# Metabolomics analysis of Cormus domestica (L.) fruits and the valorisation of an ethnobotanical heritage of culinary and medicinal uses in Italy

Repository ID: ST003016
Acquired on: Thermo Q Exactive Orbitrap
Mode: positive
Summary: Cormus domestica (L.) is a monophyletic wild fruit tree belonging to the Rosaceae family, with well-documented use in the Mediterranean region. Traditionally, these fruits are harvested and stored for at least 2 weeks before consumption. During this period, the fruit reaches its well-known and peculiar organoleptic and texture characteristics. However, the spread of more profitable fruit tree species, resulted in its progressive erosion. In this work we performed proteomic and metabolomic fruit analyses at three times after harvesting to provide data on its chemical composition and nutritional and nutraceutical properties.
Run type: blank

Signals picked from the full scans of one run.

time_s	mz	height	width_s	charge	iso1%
280	416.285	2.6e5	3	-	-
281	194.007	2.8e5	185	-	-
281	421.168	1.8e6	3	1	19
281	402.233	1.4e6	4	1	17
281	407.189	1.3e6	4	1	19
281	399.186	3.8e5	4	-	-
281	385.207	3.1e5	3	-	-
281	394.213	2.8e5	3	-	-
281	429.171	2.7e5	3	-	-
281	216.129	4.0e5	19	-	-
282	199.094	3.2e5	24	-	-
282	238.201	4.7e5	19	-	-
282	143.034	6.9e5	5	-	-
283	162.992	1.4e6	73	-	-
283	102.970	1.9e6	5	-	-
284	125.986	1.2e6	2	-	-
284	271.115	2.8e5	30	-	-
285	86.953	2.7e5	376	-	-
285	139.075	1.0e6	23	-	-
285	244.154	3.1e5	16	-	-
285	272.186	2.9e5	26	-	-
286	111.023	3.9e5	2	-	-
286	221.078	3.5e5	17	-	-
287	111.023	4.2e5	5	-	-
287	217.107	5.8e5	4	-	-
288	164.143	2.8e5	42	-	-
288	102.970	1.9e6	7	-	-
288	243.120	4.4e5	10	-	-
288	144.982	2.8e5	9	-	-
289	127.075	5.4e5	14	-	-
290	235.094	3.2e5	19	-	-
290	181.083	1.0e6	26	-	-
290	149.997	5.2e5	259	-	-
292	125.986	1.3e6	4	-	-
294	148.976	3.4e5	14	-	-
295	274.201	3.0e5	18	-	-
295	165.091	2.8e5	22	-	-
296	437.236	1.8e6	3	1	20
296	432.280	1.8e6	2	1	23
296	415.254	4.9e5	2	-	-
296	262.165	4.8e5	13	-	-
296	460.311	3.3e5	2	-	-
296	474.291	2.7e5	2	-	-
296	239.089	1.9e6	13	1	13
296	451.215	1.5e6	3	1	17
296	446.260	1.2e6	3	1	20
296	429.232	3.1e5	2	-	-
296	488.270	2.8e5	2	-	-
297	465.194	1.9e6	3	1	21
297	460.239	1.4e6	3	1	21
297	443.212	3.8e5	3	-	-
297	185.201	2.8e5	6	-	-
298	223.094	8.6e5	24	-	-
298	251.089	6.2e5	13	-	-
298	361.147	2.6e5	3	-	-
298	111.023	4.0e5	11	-	-
298	155.070	3.0e5	10	-	-
298	246.133	3.3e5	14	-	-
298	125.986	1.3e6	7	-	-
298	274.165	5.1e5	12	-	-
299	143.034	7.4e5	51	-	-
299	183.063	5.6e5	36	-	-
299	144.981	2.8e5	12	-	-
300	188.128	1.6e6	3	1	9
300	125.986	1.3e6	2	-	-
300	142.123	5.5e5	3	-	-
300	202.144	5.2e5	3	-	-
300	233.186	3.0e5	3	-	-
300	116.107	4.9e5	57	-	-
302	125.986	1.3e6	2	-	-
302	319.011	3.7e5	9	-	-
303	248.113	4.1e5	8	-	-
303	111.023	3.0e5	5	-	-
303	181.047	2.7e5	10	-	-
303	350.029	2.5e5	9	-	-
303	258.046	5.0e5	10	-	-
303	238.117	2.6e5	10	-	-
304	198.128	6.3e5	9	-	-
304	347.131	5.2e5	10	-	-
304	148.976	3.0e5	1	-	-
305	127.075	4.4e5	9	-	-
305	111.117	3.2e5	24	-	-
305	162.992	1.4e6	4	-	-
306	259.040	3.8e5	10	-	-
306	303.039	9.8e5	10	-	-
306	144.981	2.8e5	7	-	-
307	309.056	4.8e5	10	-	-
307	459.147	3.6e5	8	-	-
307	250.128	3.2e5	9	-	-
307	141.959	2.5e6	2	-	-
307	125.986	1.3e6	5	-	-
308	119.987	5.0e5	227	-	-
308	259.152	3.4e5	12	-	-
308	94.955	3.4e5	258	-	-
309	162.992	1.4e6	3	-	-
309	125.986	1.3e6	2	-	-
310	476.306	1.6e6	3	1	20
310	495.241	1.4e6	3	1	23
310	481.262	1.4e6	3	1	30
310	459.280	3.5e5	2	-	-
310	490.286	1.1e6	3	1	24
310	473.259	2.6e5	2	-	-
310	509.220	2.0e6	3	1	23
310	504.265	1.5e6	3	1	25
310	487.239	3.7e5	3	-	-
310	111.023	2.9e5	5	-	-
311	531.202	2.9e5	2	-	-
312	243.120	6.1e5	8	-	-
313	125.986	1.3e6	3	-	-
313	179.104	2.5e5	10	-	-
313	148.976	3.0e5	55	-	-
313	111.023	2.9e5	2	-	-
314	125.986	1.4e6	3	-	-
315	127.075	4.7e5	15	-	-
316	172.133	1.1e6	14	-	-
316	194.115	4.5e5	10	-	-
316	182.190	6.0e5	6	-	-
316	113.096	2.9e5	57	-	-
317	312.217	2.6e5	4	-	-
318	125.986	1.4e6	3	-	-
318	155.070	3.3e5	13	-	-
318	299.183	3.0e5	5	-	-
319	111.023	2.6e5	5	-	-
320	162.992	1.3e6	11	-	-
320	265.105	3.3e5	8	-	-
321	157.086	2.8e5	17	-	-
322	165.091	2.6e5	22	-	-
322	141.958	2.5e6	2	-	-
322	520.333	1.1e6	2	1	23
322	525.288	8.5e5	2	1	25
322	539.267	1.0e6	3	1	26
322	534.312	9.3e5	3	1	24
322	288.118	5.4e5	2	-	-
322	531.265	3.3e5	2	-	-
322	503.306	3.0e5	2	-	-
322	281.128	2.7e5	2	-	-
323	553.246	1.5e6	2	1	24
323	548.291	1.1e6	2	1	24
323	185.114	2.9e5	13	-	-
323	127.075	3.8e5	2	-	-
323	181.122	5.4e5	13	-	-
324	125.986	1.4e6	8	-	-
325	130.123	2.5e5	27	-	-
325	162.992	1.4e6	49	-	-
325	171.979	1.0e6	256	-	-
325	221.115	4.2e5	29	-	-
325	271.151	4.0e5	20	-	-
325	171.102	3.2e5	26	-	-
326	195.063	5.2e5	15	-	-
326	155.070	3.2e5	7	-	-
327	183.099	2.7e5	7	-	-
328	251.125	1.1e6	7	1	13
328	274.201	3.3e5	7	-	-
328	155.070	3.2e5	19	-	-
328	213.146	3.6e5	10	-	-
328	197.118	3.2e5	23	-	-
329	246.170	3.9e5	12	-	-
329	215.127	3.5e5	5	-	-
329	199.133	2.7e5	74	-	-
329	97.065	4.7e5	9	-	-
330	232.154	8.4e5	17	-	-
330	260.186	2.0e6	8	-	-
330	163.075	7.8e5	11	-	-
330	253.141	1.1e6	9	-	-
331	127.075	4.4e5	7	-	-
331	232.169	2.7e5	4	-	-
332	186.185	3.8e5	10	-	-
332	261.189	3.0e5	7	-	-
333	178.159	4.4e5	5	-	-
333	215.126	4.3e5	33	-	-
333	127.075	4.2e5	2	-	-
333	207.099	1.6e6	10	1	13
333	125.986	1.5e6	3	-	-
333	564.359	6.0e5	2	1	27
333	569.314	5.6e5	2	-	-
333	583.293	6.4e5	2	1	24
333	578.338	5.0e5	2	-	-
334	310.131	1.0e6	2	2	29
334	597.273	8.3e5	2	1	30
334	303.141	6.6e5	2	-	-
334	592.317	5.9e5	3	1	30
334	249.110	4.8e5	18	-	-
334	296.152	3.8e5	3	-	-
334	321.122	2.8e5	2	-	-
334	307.653	2.5e5	2	-	-
334	332.113	4.7e5	3	-	-
334	193.119	2.7e5	8	-	-
336	179.071	2.9e5	238	-	-
336	125.986	1.5e6	3	-	-
336	182.023	5.5e5	220	-	-
338	161.060	3.9e5	22	-	-
338	156.138	2.9e5	9	-	-
339	263.125	4.5e5	8	-	-
339	212.164	2.6e5	4	-	-
339	196.131	7.0e5	7	-	-
339	174.149	7.5e5	8	-	-
340	246.133	2.7e5	5	-	-
340	165.091	3.4e5	9	-	-
341	251.089	4.9e5	4	-	-
342	153.034	1.3e6	316	-	-
342	181.029	8.8e5	308	-	-
342	252.217	9.2e5	10	-	-
342	230.144	6.8e5	11	-	-
343	207.159	1.3e6	11	1	12
343	315.687	4.3e5	2	-	-
343	318.165	3.9e5	3	-	-
343	608.385	3.8e5	2	-	-
343	613.341	2.8e5	2	-	-
343	332.144	8.0e5	2	2	31
343	329.666	6.6e5	2	2	29
343	325.154	6.0e5	2	2	31
343	322.677	5.3e5	2	-	-
343	354.126	4.8e5	2	-	-
343	202.180	4.0e5	9	-	-
343	636.344	3.3e5	2	-	-
343	622.364	2.8e5	2	-	-
343	627.320	2.7e5	2	-	-
343	131.107	2.5e5	9	-	-
343	127.075	4.1e5	11	-	-
343	641.299	3.3e5	2	-	-
344	141.091	8.1e5	90	-	-
344	173.117	4.7e5	11	-	-
345	187.133	5.3e5	10	-	-
346	143.034	6.1e5	13	-	-
346	290.196	2.9e5	4	-	-
346	262.165	4.5e5	4	-	-
346	267.120	1.7e6	5	1	13
346	251.125	1.1e6	10	-	-
346	262.201	5.1e5	5	-	-
347	125.986	1.7e6	12	-	-
347	342.264	1.1e6	5	1	23
347	199.144	4.8e5	6	-	-
347	237.052	4.2e5	6	-	-
347	127.075	3.5e5	1	-	-
347	239.125	2.2e6	6	1	11
347	109.101	1.6e6	29	1	10
347	253.104	6.8e5	13	-	-
347	215.070	6.4e5	6	-	-
347	384.274	3.0e5	4	-	-
348	198.149	2.8e5	8	-	-
348	220.131	3.2e5	5	-	-
349	233.115	3.8e5	8	-	-
349	127.075	3.3e5	3	-	-
349	103.075	1.3e6	87	-	-
349	143.070	2.8e5	49	-	-
349	125.986	1.7e6	3	-	-
349	205.083	4.7e5	10	-	-
350	208.191	1.2e6	8	-	-
350	197.078	9.8e5	13	-	-
350	211.133	3.3e5	8	-	-
351	251.185	1.1e6	8	1	13
351	193.123	2.7e5	7	-	-
351	125.986	1.8e6	1	-	-
351	101.096	7.5e5	55	-	-
351	247.085	2.7e5	7	-	-
352	337.700	4.7e5	3	-	-
352	344.690	4.7e5	2	-	-
352	340.178	4.3e5	2	-	-
352	354.157	5.7e5	3	2	45
352	347.167	3.7e5	3	-	-
352	215.158	3.5e5	3	-	-
352	186.118	1.7e6	9	-	-
352	351.680	5.3e5	3	-	-
352	179.107	4.9e5	7	-	-
352	376.139	2.7e5	2	-	-
353	107.070	1.1e6	10	-	-
353	125.096	8.8e5	22	-	-
353	180.159	5.4e5	8	-	-
353	287.146	2.9e5	9	-	-
354	137.132	7.6e5	9	-	-
354	127.075	3.9e5	17	-	-
355	101.060	8.9e5	22	-	-
355	295.152	7.4e5	4	-	-
355	235.154	4.2e5	6	-	-
355	237.149	7.2e5	3	-	-
355	300.217	4.2e5	4	-	-
355	272.185	2.6e5	6	-	-
356	125.986	1.8e6	6	-	-
356	277.141	1.3e6	4	1	19
356	239.104	3.4e5	11	-	-
356	199.094	3.4e5	10	-	-
356	205.060	8.3e5	5	-	-
356	108.089	4.3e5	14	-	-
356	280.212	3.3e5	6	-	-
356	271.152	2.8e5	8	-	-
357	183.078	1.5e6	5	-	-
357	246.206	9.2e5	10	-	-
357	285.101	3.4e5	10	-	-
357	214.180	5.0e5	11	-	-
358	224.134	1.9e6	11	-	-
358	191.104	1.3e6	13	-	-
358	223.094	9.8e5	8	-	-
358	201.088	6.4e5	7	-	-
358	152.115	4.5e5	10	-	-
358	105.070	3.3e5	31	-	-
358	133.101	8.2e5	15	-	-
359	161.096	1.6e6	6	-	-
359	173.977	4.5e5	250	-	-
359	186.149	2.5e5	46	-	-
360	255.084	3.9e5	4	-	-
360	362.191	3.3e5	2	-	-
360	171.149	1.9e6	8	1	12
360	83.085	6.5e5	87	-	-
360	193.131	5.0e5	8	-	-
360	359.713	4.8e5	3	2	36
360	369.180	3.0e5	2	-	-
360	357.236	2.7e5	2	-	-
361	373.693	4.7e5	3	-	-
361	376.170	4.4e5	3	-	-
361	366.703	3.4e5	2	-	-
361	149.023	5.3e5	31	-	-
361	259.058	2.7e5	4	-	-
362	217.047	2.7e5	7	-	-
363	125.986	2.1e6	8	-	-
363	153.127	6.5e5	31	-	-
363	183.099	3.9e5	8	-	-
364	253.141	1.1e6	11	1	14
364	211.133	4.0e5	5	-	-
365	237.110	1.5e6	9	1	14
366	135.117	3.5e5	30	-	-
366	197.114	1.1e6	5	-	-
366	196.130	3.0e5	11	-	-
366	165.091	2.7e5	21	-	-
366	174.149	4.4e5	11	-	-
367	213.109	4.7e5	7	-	-
367	233.078	3.6e5	5	-	-
367	388.716	3.2e5	3	-	-
367	379.249	2.8e5	2	-	-
368	125.986	2.3e6	3	-	-
368	381.726	5.4e5	2	-	-
368	398.183	3.4e5	2	-	-
368	395.706	2.9e5	3	-	-
368	253.105	1.0e6	6	-	-
368	384.204	3.2e5	2	-	-
368	391.194	3.0e5	2	-	-
368	276.181	3.7e5	6	-	-
368	215.127	3.0e5	2	-	-
369	224.125	3.4e5	3	-	-
369	125.986	2.1e6	1	-	-
370	129.091	1.0e6	7	-	-
370	309.167	3.5e5	5	-	-
371	127.075	3.3e5	5	-	-
372	251.125	2.4e6	5	1	12
372	162.992	1.3e6	6	-	-
372	246.170	3.5e5	5	-	-
372	274.201	3.3e5	9	-	-
372	267.120	2.4e6	4	1	13
372	167.107	2.0e6	5	1	11
372	258.206	1.3e6	4	1	14
372	230.175	9.0e5	3	-	-
372	262.165	2.8e5	6	-	-
372	195.138	1.6e6	4	1	12
372	213.149	9.2e5	4	-	-
372	121.101	8.4e5	5	-	-
373	280.212	1.4e6	3	1	12
373	235.154	1.4e6	3	1	13
373	117.091	1.3e6	3	-	-
373	252.180	1.2e6	3	-	-
373	145.086	1.1e6	3	-	-
373	153.091	6.0e5	153	-	-
373	192.099	4.4e5	6	-	-
373	164.143	3.5e5	6	-	-
374	206.139	5.5e5	4	-	-
374	217.143	1.6e6	4	1	12
374	203.128	8.2e5	4	-	-
374	285.167	4.5e5	4	-	-
374	189.112	4.3e5	4	-	-
374	219.026	4.0e5	234	-	-
374	171.102	2.9e5	6	-	-
375	229.141	1.7e6	5	1	12
375	233.076	3.0e5	4	-	-
375	207.159	5.9e5	4	-	-
375	252.217	3.6e5	4	-	-
375	170.117	2.8e5	9	-	-
376	249.110	5.1e5	6	-	-
376	195.066	3.9e5	12	-	-
376	127.075	3.7e5	5	-	-
377	125.986	2.3e6	2	-	-
377	217.047	4.0e5	7	-	-
377	163.039	5.7e5	8	-	-
377	130.123	3.8e5	13	-	-
377	249.146	5.3e5	4	-	-
378	241.104	1.7e6	4	1	12
378	115.075	9.6e5	11	-	-
379	162.991	1.3e6	5	-	-
379	233.094	5.6e5	4	-	-
380	213.112	2.3e6	3	1	14
380	227.126	8.2e5	6	-	-
380	240.196	5.6e5	4	-	-
380	279.090	4.1e5	4	-	-
380	195.102	3.7e5	1	-	-
380	230.139	1.8e6	3	1	12
380	258.170	3.4e5	3	-	-
381	127.112	6.3e5	7	-	-
381	127.075	3.2e5	4	-	-
382	162.991	1.3e6	1	-	-
382	125.986	2.6e6	5	-	-
382	126.981	2.3e6	277	-	-
383	233.115	6.4e5	3	-	-
383	192.175	6.3e5	4	-	-
